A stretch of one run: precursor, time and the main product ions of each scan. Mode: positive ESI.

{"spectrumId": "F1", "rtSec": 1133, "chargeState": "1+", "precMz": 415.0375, "data": [[91.0576, 23], [326.9663, 11], [344.9776, 100], [399.0097, 2], [415.0382, 43]]}

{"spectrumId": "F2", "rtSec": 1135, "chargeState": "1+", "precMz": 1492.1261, "data": [[732.6316, 62], [733.6083, 94], [734.6443, 44], [746.7001, 6], [747.6336, 11], [748.5830, 9], [758.6161, 68], [759.6254, 100], [760.6069, 61], [772.6708, 10], [773.6671, 16], [774.5923, 9], [915.6497, 5], [1433.1217, 11]]}

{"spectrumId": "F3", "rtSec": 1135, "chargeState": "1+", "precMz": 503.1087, "data": [[91.0576, 15], [149.0453, 92], [167.0559, 55], [221.0848, 18], [225.0438, 2], [239.0956, 16], [281.0517, 34], [299.0625, 100], [326.9659, 6], [341.0184, 7], [344.9772, 61], [359.0292, 25], [399.0066, 2], [415.0375, 31]]}

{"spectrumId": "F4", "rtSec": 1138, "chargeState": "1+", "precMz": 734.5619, "data": [[184.0814, 100], [185.0784, 26], [186.1097, 13]]}

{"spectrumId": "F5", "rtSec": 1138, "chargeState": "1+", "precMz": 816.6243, "data": [[184.1528, 3], [630.6653, 3], [631.7557, 12], [675.7004, 8], [756.7135, 6], [757.9164, 15], [758.6254, 100]]}

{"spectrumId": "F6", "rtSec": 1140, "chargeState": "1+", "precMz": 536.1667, "data": [[91.0577, 4], [149.0454, 35], [167.0560, 19], [221.0850, 7], [223.0643, 9], [225.0434, 3], [239.0958, 7], [281.0520, 32], [299.0628, 100], [341.0188, 4], [344.9775, 18], [359.0297, 16], [415.0381, 43], [503.1108, 3]]}

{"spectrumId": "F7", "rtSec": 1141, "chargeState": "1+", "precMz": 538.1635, "data": [[149.0455, 51], [151.0419, 14], [167.0558, 29], [223.0639, 9], [281.0520, 23], [282.0535, 9], [283.0498, 30], [299.0626, 76], [300.0634, 39], [301.0604, 100], [346.9751, 26], [361.0277, 22], [416.0391, 12], [417.0363, 72]]}

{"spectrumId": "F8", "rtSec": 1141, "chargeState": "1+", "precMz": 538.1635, "data": [[281.0712, 14], [282.0516, 7], [283.0681, 19], [505.0773, 56], [521.0577, 100]]}

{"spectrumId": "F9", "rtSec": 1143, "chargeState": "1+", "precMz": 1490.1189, "data": [[732.5681, 91], [746.5977, 13], [758.5950, 100], [772.5927, 15], [915.5662, 5], [941.6805, 5], [1431.1564, 5]]}

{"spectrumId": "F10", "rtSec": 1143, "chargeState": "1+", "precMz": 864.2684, "data": [[267.0699, 7], [281.1113, 11], [355.0775, 46], [371.2045, 12], [429.0922, 9], [445.1971, 12], [503.2667, 13], [678.5287, 6], [679.6324, 100], [781.6492, 5], [782.6140, 6], [814.6778, 9], [815.3948, 17], [829.1085, 10]]}

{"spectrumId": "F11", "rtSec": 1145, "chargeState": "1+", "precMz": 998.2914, "data": [[280.9472, 23], [341.0565, 20], [355.0157, 68], [371.1547, 33], [428.9496, 59], [445.1326, 32], [502.4197, 32], [503.1757, 21], [519.0962, 23], [951.4543, 14], [960.8157, 26], [961.6223, 52], [962.7671, 84], [963.3761, 100]]}

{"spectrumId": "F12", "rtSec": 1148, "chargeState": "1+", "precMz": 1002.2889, "data": [[249.1067, 34], [343.0618, 36], [345.3541, 29], [369.1182, 30], [371.1677, 51], [374.2172, 54], [430.3459, 31], [431.2117, 67], [432.2520, 29], [505.2371, 22], [670.4398, 25], [967.3606, 100], [983.8203, 32], [985.8694, 34]]}

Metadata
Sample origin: Homo sapiens
Acquired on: LTQ Orbitrap Velos
Time: 48 h
Strain: HEK293T
Treatment: GFP plasmid
Material: cells
Data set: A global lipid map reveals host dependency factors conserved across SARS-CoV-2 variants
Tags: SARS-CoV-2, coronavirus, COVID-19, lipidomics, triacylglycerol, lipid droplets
